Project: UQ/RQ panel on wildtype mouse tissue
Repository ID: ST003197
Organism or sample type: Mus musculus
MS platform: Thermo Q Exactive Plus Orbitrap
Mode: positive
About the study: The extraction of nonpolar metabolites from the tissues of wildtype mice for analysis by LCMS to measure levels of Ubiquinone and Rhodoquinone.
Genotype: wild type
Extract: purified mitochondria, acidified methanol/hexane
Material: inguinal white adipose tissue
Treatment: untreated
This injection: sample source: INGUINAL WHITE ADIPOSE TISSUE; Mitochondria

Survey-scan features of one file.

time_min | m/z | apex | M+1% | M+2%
0.41 | 851.263 | 2.3e5 | 36 | -
0.41 | 833.253 | 2.0e5 | 38 | 20
0.41 | 689.211 | 1.3e6 | 28 | -
0.41 | 828.298 | 7.8e5 | 39 | 13
0.41 | 721.144 | 1.8e5 | 35 | -
0.41 | 751.180 | 8.5e4 | 29 | -
0.41 | 684.257 | 4.7e6 | 28 | 8
0.41 | 671.201 | 1.1e6 | 28 | 11
0.41 | 698.276 | 2.7e5 | 28 | 10
0.41 | 703.232 | 2.0e5 | - | -
0.41 | 792.277 | 7.8e4 | - | -
0.42 | 666.246 | 3.8e6 | 30 | 9
0.42 | 810.286 | 8.0e4 | - | -
0.42 | 901.211 | 1.8e5 | 39 | 26
0.42 | 869.273 | 1.6e5 | 37 | -
0.42 | 885.243 | 9.1e4 | 46 | -
0.43 | 871.251 | 2.5e5 | 43 | 41
0.43 | 723.188 | 2.3e5 | 26 | 11
0.43 | 853.242 | 1.4e5 | 40 | -
0.43 | 769.192 | 1.4e5 | 27 | -
0.43 | 739.157 | 4.2e5 | 33 | 18
0.43 | 891.259 | 8.0e4 | 37 | -
0.43 | 709.198 | 4.6e5 | 34 | -
0.43 | 605.177 | 2.9e5 | - | -
0.43 | 729.206 | 1.4e5 | 33 | -
0.43 | 767.728 | 8.0e4 | - | -
0.43 | 614.179 | 4.4e5 | 49 | -
0.43 | 707.221 | 3.9e5 | 30 | -
0.43 | 865.334 | 2.9e5 | - | -
0.43 | 793.228 | 2.7e5 | 55 | -
0.43 | 956.292 | 1.1e5 | 45 | 16
0.43 | 964.284 | 9.1e4 | 86 | -
0.44 | 613.161 | 3.4e5 | 50 | -
0.44 | 776.233 | 2.4e5 | 63 | -
0.44 | 857.257 | 1.3e5 | 64 | -
0.44 | 694.690 | 9.7e4 | - | -
0.44 | 846.309 | 9.1e5 | 39 | 14
0.44 | 864.320 | 8.9e5 | - | -
0.44 | 622.167 | 4.2e5 | 52 | -
0.44 | 704.214 | 4.1e5 | - | -
